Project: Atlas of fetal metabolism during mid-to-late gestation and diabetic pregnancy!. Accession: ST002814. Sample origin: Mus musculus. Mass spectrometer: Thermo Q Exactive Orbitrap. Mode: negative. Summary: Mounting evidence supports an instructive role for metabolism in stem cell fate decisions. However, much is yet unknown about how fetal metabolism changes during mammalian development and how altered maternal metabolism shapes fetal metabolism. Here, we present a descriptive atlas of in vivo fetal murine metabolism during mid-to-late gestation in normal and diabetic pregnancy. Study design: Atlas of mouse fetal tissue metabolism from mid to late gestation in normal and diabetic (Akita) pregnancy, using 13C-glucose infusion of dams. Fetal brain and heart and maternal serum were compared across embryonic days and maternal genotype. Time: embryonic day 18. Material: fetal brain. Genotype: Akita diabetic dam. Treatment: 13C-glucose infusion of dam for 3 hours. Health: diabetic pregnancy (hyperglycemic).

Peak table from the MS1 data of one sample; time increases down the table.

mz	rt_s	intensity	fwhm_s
127.9467	1390	1.5e4	84
510.8739	1390	1.3e4	55
183.0801	1390	1.3e4	14
120.0439	1393	3.3e4	31
411.0883	1397	8.4e4	59
96.9833	1397	2.2e4	179
132.0288	1397	1.2e4	251
182.9369	1400	2.1e5	91
336.8974	1400	1.1e5	148
184.9331	1400	6.8e4	95
343.0622	1400	5.1e4	63
358.8793	1400	3.7e4	158
436.8559	1400	1.5e4	56
146.0445	1404	2.4e4	155
184.9939	1404	2.0e4	91
376.8895	1404	1.2e4	123
124.0058	1407	3.5e4	113
335.9010	1407	3.1e4	173
414.8742	1407	2.5e4	71
116.9329	1407	2.2e4	127
396.8636	1407	1.3e4	106
182.9238	1410	1.7e4	21
167.0524	1410	1.4e4	168
182.8964	1414	1.3e5	18
114.9348	1414	4.6e4	141
94.9543	1414	1.9e4	169
398.0196	1414	1.7e4	106
126.9035	1414	1.2e4	134
320.0612	1418	1.2e4	71
139.9366	1421	2.9e4	135
166.0455	1421	1.3e4	97
182.9978	1425	4.7e4	32
306.0756	1425	2.3e4	142
338.8941	1425	1.4e4	109
518.8477	1425	1.4e4	156
337.8972	1428	2.7e4	141
166.0772	1428	1.7e4	46
182.9544	1432	1.7e5	221
184.9514	1432	5.3e4	141
169.0857	1432	1.7e4	105
